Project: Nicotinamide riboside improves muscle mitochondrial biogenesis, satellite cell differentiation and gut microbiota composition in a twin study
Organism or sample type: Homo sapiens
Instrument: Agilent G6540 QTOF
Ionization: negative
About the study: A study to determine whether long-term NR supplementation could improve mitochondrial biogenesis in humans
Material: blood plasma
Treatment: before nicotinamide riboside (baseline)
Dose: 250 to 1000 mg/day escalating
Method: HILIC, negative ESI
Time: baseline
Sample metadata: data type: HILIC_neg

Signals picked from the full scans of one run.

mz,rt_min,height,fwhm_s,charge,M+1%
719.532,1.02,2.1e3,5,1,56
406.997,1.02,1.8e3,14,-,-
490.995,1.02,1.8e3,6,-,-
274.994,1.02,1.8e3,12,-,-
430.994,1.02,1.8e3,4,-,-
130.992,1.02,1.6e3,5,-,-
568.999,1.02,1.6e3,5,-,-
318.991,1.02,1.5e3,6,-,-
512.999,1.02,1.5e3,28,-,-
498.997,1.02,1.5e3,17,-,-
368.998,1.02,1.5e3,6,-,-
582.999,1.02,1.5e3,26,-,-
426.987,1.02,1.5e3,7,-,-
450.998,1.02,1.5e3,12,-,-
518.997,1.02,1.4e3,7,-,-
574.998,1.02,1.4e3,7,-,-
281.001,1.02,1.4e3,3,-,-
556.999,1.02,1.4e3,17,-,-
436.993,1.02,1.4e3,13,-,-
554.998,1.02,1.3e3,42,-,-
168.990,1.02,1.3e3,6,-,-
316.991,1.02,1.3e3,11,-,-
414.997,1.02,1.3e3,21,-,-
572.993,1.02,1.3e3,15,-,-
178.051,1.04,1.2e5,2,1,10
112.986,1.04,6.2e4,4,1,2
103.040,1.04,2.4e4,3,-,-
238.078,1.04,1.4e4,2,2,28
68.996,1.04,1.1e4,4,-,-
129.056,1.04,5.0e3,3,-,-
144.992,1.04,3.5e3,4,-,-
259.000,1.04,2.7e3,4,-,-
390.998,1.04,2.1e3,13,-,-
226.993,1.04,2.0e3,10,-,-
352.991,1.04,2.0e3,6,-,-
434.995,1.04,1.9e3,8,-,-
466.999,1.04,1.9e3,6,-,-
416.999,1.04,1.9e3,16,-,-
386.992,1.04,1.8e3,6,-,-
404.996,1.04,1.8e3,7,-,-
230.988,1.04,1.8e3,4,-,-
306.999,1.04,1.8e3,10,-,-
531.003,1.04,1.8e3,6,-,-
366.999,1.04,1.7e3,8,-,-
422.999,1.04,1.7e3,9,-,-
399.002,1.04,1.7e3,4,-,-
336.991,1.04,1.7e3,8,-,-
118.993,1.04,1.7e3,4,-,-
452.995,1.04,1.7e3,20,-,-
456.994,1.04,1.7e3,10,-,-
350.995,1.04,1.7e3,44,-,-
448.998,1.04,1.7e3,18,-,-
614.999,1.04,1.7e3,9,-,-
517.002,1.04,1.6e3,13,-,-
302.991,1.04,1.6e3,11,-,-
852.583,1.04,1.6e3,2,-,-
543.001,1.04,1.5e3,17,-,-
544.998,1.04,1.5e3,10,-,-
262.991,1.04,1.5e3,6,-,-
528.999,1.04,1.5e3,49,-,-
513.003,1.04,1.5e3,10,-,-
627.000,1.04,1.5e3,51,-,-
388.999,1.04,1.5e3,15,-,-
334.991,1.04,1.4e3,15,-,-
461.001,1.04,1.4e3,5,-,-
510.998,1.04,1.4e3,17,-,-
482.998,1.04,1.4e3,40,-,-
378.997,1.04,1.4e3,7,-,-
584.994,1.04,1.4e3,18,-,-
619.002,1.04,1.4e3,11,-,-
698.999,1.04,1.4e3,9,-,-
488.995,1.04,1.4e3,17,-,-
593.000,1.04,1.3e3,13,-,-
524.992,1.04,1.3e3,9,-,-
494.994,1.04,1.3e3,12,-,-
468.997,1.04,1.3e3,17,-,-
276.993,1.05,3.2e3,7,-,-
394.990,1.05,1.9e3,9,-,-
376.993,1.05,1.8e3,13,-,-
340.999,1.05,1.7e3,14,-,-
400.995,1.05,1.7e3,41,-,-
344.986,1.05,1.7e3,13,-,-
254.992,1.05,1.6e3,4,-,-
481.000,1.05,1.6e3,31,-,-
448.306,1.05,1.6e3,4,-,-
536.998,1.05,1.5e3,13,-,-
444.992,1.05,1.5e3,12,-,-
630.999,1.05,1.5e3,22,-,-
262.993,1.05,1.4e3,13,-,-
464.998,1.05,1.4e3,39,-,-
320.995,1.05,1.4e3,8,-,-
362.997,1.05,1.4e3,7,-,-
412.996,1.05,1.3e3,9,-,-
218.989,1.06,1.6e3,39,-,-
432.998,1.06,1.5e3,37,-,-
420.998,1.06,1.3e3,21,-,-
195.052,1.07,2.0e3,3,-,-
384.995,1.07,1.8e3,23,-,-
294.986,1.07,1.7e3,10,-,-
306.995,1.08,1.4e3,16,-,-
115.040,1.10,8.1e3,3,-,-
418.992,1.10,1.4e3,7,-,-
636.350,1.14,1.3e3,4,-,-
568.361,1.15,3.6e3,4,1,31
566.346,1.16,5.0e3,4,1,35
634.334,1.17,1.3e3,4,-,-
632.318,1.19,1.5e3,4,-,-
564.331,1.20,6.6e3,4,1,30
418.995,1.21,1.3e3,20,-,-
540.331,1.22,1.4e4,4,1,30
608.319,1.22,2.6e3,4,1,48
530.303,1.22,1.6e3,4,-,-
264.993,1.24,1.8e3,53,-,-
244.985,1.24,1.8e3,7,-,-
612.329,1.24,1.7e3,4,-,-
588.330,1.26,5.3e3,4,1,36
568.362,1.27,1.8e4,4,1,31
590.345,1.27,2.3e3,4,1,34
636.348,1.27,1.5e3,4,-,-
1089.708,1.28,2.5e3,3,1,52
566.346,1.29,2.2e4,4,1,32
634.335,1.29,1.7e3,4,-,-
1087.694,1.30,2.3e3,3,1,57
1085.678,1.31,2.3e3,3,-,-
554.346,1.31,1.3e3,3,-,-
564.331,1.32,2.6e4,4,1,26
632.317,1.32,2.1e3,2,-,-
1083.662,1.32,1.9e3,2,1,62
344.986,1.33,1.4e3,6,-,-
504.309,1.33,1.3e3,4,-,-
1059.662,1.34,3.9e3,4,1,53
540.331,1.36,5.3e4,4,1,28
1035.663,1.36,7.3e3,4,1,60
480.310,1.36,2.4e3,4,-,-
1530.997,1.36,1.6e3,4,1,92
374.990,1.36,1.5e3,4,-,-
608.318,1.37,3.4e3,6,1,26
538.316,1.39,2.7e3,4,1,39
530.303,1.39,1.6e3,9,1,38
358.996,1.40,1.9e3,29,-,-
584.357,1.41,3.7e3,4,1,38
218.988,1.41,1.4e3,15,-,-
526.317,1.41,1.3e3,2,-,-
318.991,1.42,1.7e3,10,-,-
519.001,1.42,1.5e3,24,-,-
314.991,1.42,1.5e3,32,-,-
505.002,1.43,1.8e3,30,-,-
472.999,1.43,1.6e3,15,-,-
89.024,1.44,1.4e3,6,-,-
420.994,1.44,1.3e3,7,-,-
423.002,1.45,1.3e3,30,-,-
512.299,1.46,2.1e3,4,-,-
556.324,1.46,1.5e3,3,-,-
268.986,1.46,1.4e3,9,-,-
300.995,1.46,1.3e3,20,-,-
294.986,1.47,1.5e3,23,-,-
452.996,1.47,1.4e3,21,-,-
332.999,1.47,1.4e3,15,-,-
468.997,1.48,1.6e3,26,-,-
426.992,1.49,1.4e3,59,-,-
574.250,1.50,2.0e3,4,1,31
390.997,1.50,1.6e3,36,-,-
540.995,1.50,1.5e3,36,-,-
609.002,1.51,1.3e3,33,-,-
356.995,1.52,1.5e3,15,-,-
324.990,1.55,2.2e3,6,-,-
967.005,1.55,1.5e3,101,-,-
333.094,1.58,3.6e3,3,-,-
322.991,1.58,2.2e3,6,-,-
357.055,1.59,8.7e3,3,1,14
243.063,1.59,4.8e3,3,-,-
289.068,1.59,3.5e3,3,-,-
194.046,1.72,1.3e3,4,-,-
356.993,1.74,1.4e3,16,-,-
524.278,1.81,2.9e3,4,1,34
185.032,1.82,2.3e3,15,-,-
440.997,1.83,1.3e3,11,-,-
500.278,1.85,3.3e3,4,1,35
480.309,1.89,1.4e3,4,-,-
478.293,1.91,2.0e3,4,-,-
228.037,1.93,2.3e3,17,-,-
374.991,1.96,1.6e3,35,-,-
476.279,1.97,5.2e3,4,1,24
263.103,1.97,2.5e3,4,-,-
356.997,2.00,1.4e3,6,-,-
452.278,2.01,2.0e3,4,-,-
316.985,2.01,1.4e3,5,-,-
181.036,2.02,1.6e3,2,-,-
522.996,2.05,1.4e3,18,-,-
300.993,2.10,1.3e3,59,-,-
182.032,2.11,2.9e3,4,-,-
268.987,2.33,1.6e3,95,-,-
390.997,2.48,1.4e3,40,-,-
244.987,2.50,1.4e3,64,-,-
450.992,2.50,1.4e3,27,-,-
209.067,2.51,9.7e3,4,1,7
199.038,2.51,3.3e3,4,-,-
308.997,2.51,1.8e3,10,-,-
440.996,2.51,1.5e3,44,-,-
418.992,2.51,1.3e3,18,-,-
356.996,2.57,1.6e3,40,-,-
470.996,2.59,1.4e3,9,-,-
228.037,2.62,2.6e3,16,-,-
342.031,2.65,1.4e3,9,-,-
350.992,2.76,1.4e3,24,-,-
314.990,2.79,1.5e3,42,-,-
358.996,2.80,1.5e3,89,-,-
318.988,3.01,1.5e3,42,-,-
440.998,3.10,1.3e3,12,-,-
356.997,3.11,1.3e3,6,-,-
196.947,3.14,1.6e3,2,-,-
632.728,3.16,2.8e3,6,-,-
800.650,3.16,2.4e3,5,1,21
884.612,3.17,2.1e3,6,1,55
716.690,3.17,2.0e3,6,-,-
968.573,3.17,1.6e3,6,-,-
1052.535,3.17,1.5e3,5,1,61
464.806,3.18,2.3e3,6,-,-
1054.532,3.18,1.7e3,4,-,-
718.689,3.18,1.3e3,5,-,-
548.767,3.19,2.4e3,6,1,13
380.844,3.20,3.2e3,7,-,-
128.960,3.22,2.9e4,6,1,4
296.883,3.22,6.0e3,6,-,-
212.922,3.22,2.7e3,4,-,-
298.881,3.22,1.8e3,4,-,-
118.931,3.25,3.4e3,2,-,-
108.902,3.28,6.7e3,16,-,-
110.899,3.28,4.8e3,13,-,-
1002.083,3.28,1.5e3,4,-,-
1004.082,3.28,1.5e3,4,-,-
258.764,3.37,1.8e3,12,-,-
470.997,3.37,1.3e3,23,-,-
1004.078,3.38,1.5e3,8,-,-
1006.075,3.38,1.4e3,7,-,-
134.865,3.39,1.6e3,18,-,-
350.992,3.39,1.3e3,15,-,-
502.996,3.39,1.3e3,38,-,-
366.996,3.39,1.3e3,6,-,-
332.697,3.40,2.0e3,13,-,-
132.868,3.40,1.6e3,11,-,-
390.998,3.40,1.6e3,69,-,-
92.928,3.41,2.5e3,12,-,-
408.993,3.41,1.4e3,13,-,-
362.991,3.41,1.4e3,7,-,-
356.994,3.42,1.3e3,18,-,-
376.991,3.42,1.3e3,11,-,-
94.925,3.43,2.2e3,14,-,-
296.997,3.50,1.3e3,19,-,-
276.993,3.52,1.7e3,45,-,-
324.991,3.56,1.4e3,5,-,-
264.993,3.63,1.7e3,61,-,-
350.995,3.63,1.4e3,9,-,-
400.994,3.65,1.3e3,25,-,-
376.991,3.66,1.3e3,30,-,-
244.989,3.66,1.3e3,21,-,-
346.995,3.66,1.3e3,54,-,-
162.983,3.70,1.5e3,27,-,-
384.993,3.70,1.4e3,12,-,-
243.063,3.71,3.3e3,6,-,-
374.991,3.71,1.5e3,57,-,-
91.004,3.72,7.8e3,74,-,-
244.986,3.72,1.6e3,6,-,-
318.987,3.72,1.4e3,31,-,-
396.994,3.78,1.5e3,29,-,-
440.996,3.79,1.7e3,29,-,-
294.986,3.80,1.8e3,20,-,-
452.997,3.80,1.3e3,54,-,-
308.998,3.83,1.7e3,67,-,-
488.995,3.83,1.4e3,38,-,-
344.987,3.85,1.3e3,4,-,-
408.994,3.87,1.3e3,61,-,-
356.996,3.88,1.5e3,32,-,-
314.992,3.91,1.4e3,24,-,-
967.005,3.92,1.3e3,74,-,-
555.002,3.92,1.3e3,4,-,-
406.995,3.93,1.4e3,48,-,-
244.988,3.94,1.6e3,21,-,-
358.996,3.94,1.6e3,23,-,-
194.989,3.96,1.6e3,55,-,-
482.995,3.98,1.5e3,50,-,-
300.994,4.00,1.3e3,67,-,-
544.997,4.00,1.3e3,16,-,-
344.987,4.02,1.3e3,27,-,-
566.998,4.04,1.4e3,54,-,-
500.997,4.04,1.3e3,25,-,-
402.997,4.07,1.3e3,27,-,-
368.992,4.13,1.5e3,31,-,-
440.996,4.13,1.3e3,43,-,-
326.991,4.14,1.5e3,73,-,-
450.994,4.15,1.4e3,14,-,-
144.992,4.16,1.5e3,27,-,-
358.996,4.17,1.4e3,35,-,-
284.999,4.20,1.4e3,10,-,-
68.996,4.21,4.2e3,65,-,-
203.083,4.21,1.8e3,4,-,-
294.985,4.22,1.7e3,42,-,-
314.988,4.26,1.4e3,5,-,-
244.987,4.39,1.9e3,31,-,-
226.995,4.42,1.5e3,11,-,-
128.035,4.46,3.7e3,4,-,-
276.993,4.46,1.4e3,14,-,-
440.993,4.48,1.4e3,9,-,-
344.984,4.54,1.6e3,9,-,-
356.994,4.54,1.4e3,31,-,-
792.860,4.57,2.5e3,13,-,-
928.835,4.58,1.9e3,12,-,-
452.923,4.59,6.6e3,10,-,-
112.986,4.60,4.9e4,8,1,3
248.961,4.60,1.5e4,6,-,-
316.948,4.60,9.5e3,8,-,-
180.973,4.61,7.4e3,7,-,-
384.935,4.61,6.8e3,9,1,8
520.910,4.65,5.1e3,14,1,16
996.822,4.67,1.7e3,11,-,-
724.872,4.68,3.3e3,13,1,13
656.885,4.68,2.9e3,14,-,-
1132.795,4.68,1.4e3,10,-,-
860.847,4.69,2.1e3,12,1,24
588.898,4.70,5.1e3,15,-,-
1064.810,4.70,1.8e3,11,1,25
268.987,4.76,1.6e3,34,-,-
394.981,4.77,1.3e3,4,-,-
244.989,4.88,1.7e3,10,-,-
302.993,4.93,1.5e3,7,-,-
167.021,4.94,1.6e4,3,1,8
335.050,4.94,1.5e4,3,1,15
357.031,4.94,5.4e3,3,-,-
281.012,4.94,2.5e3,3,-,-
400.994,4.94,1.7e3,7,-,-
324.983,4.95,1.4e3,4,-,-
256.990,4.95,1.4e3,9,-,-
235.008,4.96,1.4e3,4,-,-
264.992,5.00,1.4e3,32,-,-
180.974,5.01,1.9e3,10,-,-
308.995,5.01,1.4e3,13,-,-
248.961,5.02,6.3e3,6,-,-
294.984,5.02,1.6e3,16,-,-
344.984,5.17,1.4e3,24,-,-
308.998,5.21,1.8e3,30,-,-
383.122,5.25,2.8e3,2,-,-
360.130,5.25,2.1e3,3,-,-
316.041,5.25,1.5e3,2,-,-
130.992,5.25,1.4e3,10,-,-
226.996,5.25,1.3e3,20,-,-
367.106,5.26,6.1e3,15,-,-
358.995,5.26,1.4e3,32,-,-
376.989,5.26,1.4e3,34,-,-
326.991,5.28,1.5e3,50,-,-
217.030,5.29,6.4e3,19,-,-
325.056,5.29,1.8e3,18,-,-
216.036,5.29,1.7e3,13,-,-
440.996,5.29,1.4e3,57,-,-
494.985,5.29,1.4e3,12,-,-
84.009,5.30,1.7e3,15,-,-
394.983,5.30,1.4e3,19,-,-
275.059,5.30,1.4e3,13,-,-
374.991,5.30,1.3e3,53,-,-
89.024,5.31,6.9e3,13,-,-
161.046,5.31,4.3e3,15,-,-
119.035,5.31,4.3e3,15,-,-
143.035,5.31,1.6e3,12,-,-
101.024,5.31,1.4e3,13,-,-
113.989,5.31,1.4e3,15,-,-
179.056,5.32,3.4e4,15,-,-
225.062,5.32,1.7e4,14,1,11
294.053,5.32,3.1e3,15,-,-
144.992,5.32,3.0e3,20,-,-
162.983,5.32,2.0e3,23,-,-
408.995,5.32,1.5e3,15,-,-
59.014,5.34,2.0e3,13,-,-
112.986,5.35,5.5e4,20,-,-
293.049,5.35,3.1e4,18,-,-
180.060,5.35,2.9e3,15,-,-
294.984,5.35,1.7e3,10,-,-
344.983,5.35,1.5e3,14,-,-
61.989,5.36,1.5e3,9,-,-
268.986,5.36,1.4e3,25,-,-
368.994,5.38,1.5e3,12,-,-
452.997,5.38,1.3e3,25,-,-
264.072,5.39,2.9e3,16,-,-
356.996,5.42,1.4e3,26,-,-
244.987,5.43,2.2e3,36,-,-
215.033,5.44,1.8e4,19,-,-
113.025,5.44,2.1e3,15,-,-
366.110,5.44,2.0e3,10,-,-
276.993,5.45,1.7e3,23,-,-
194.989,5.46,2.2e3,30,-,-
180.974,5.46,1.4e3,7,-,-
124.007,5.51,4.9e3,3,-,-
271.004,5.51,2.7e3,2,-,-
316.949,5.63,1.8e3,3,-,-
452.923,5.63,1.6e3,2,-,-
180.974,5.63,1.6e3,5,-,-
384.935,5.63,1.5e3,4,-,-
294.987,5.79,1.4e3,10,-,-
274.997,5.79,1.4e3,5,-,-
170.990,5.93,1.7e3,5,-,-
186.038,5.93,1.4e3,2,-,-
118.051,5.94,3.5e3,3,-,-
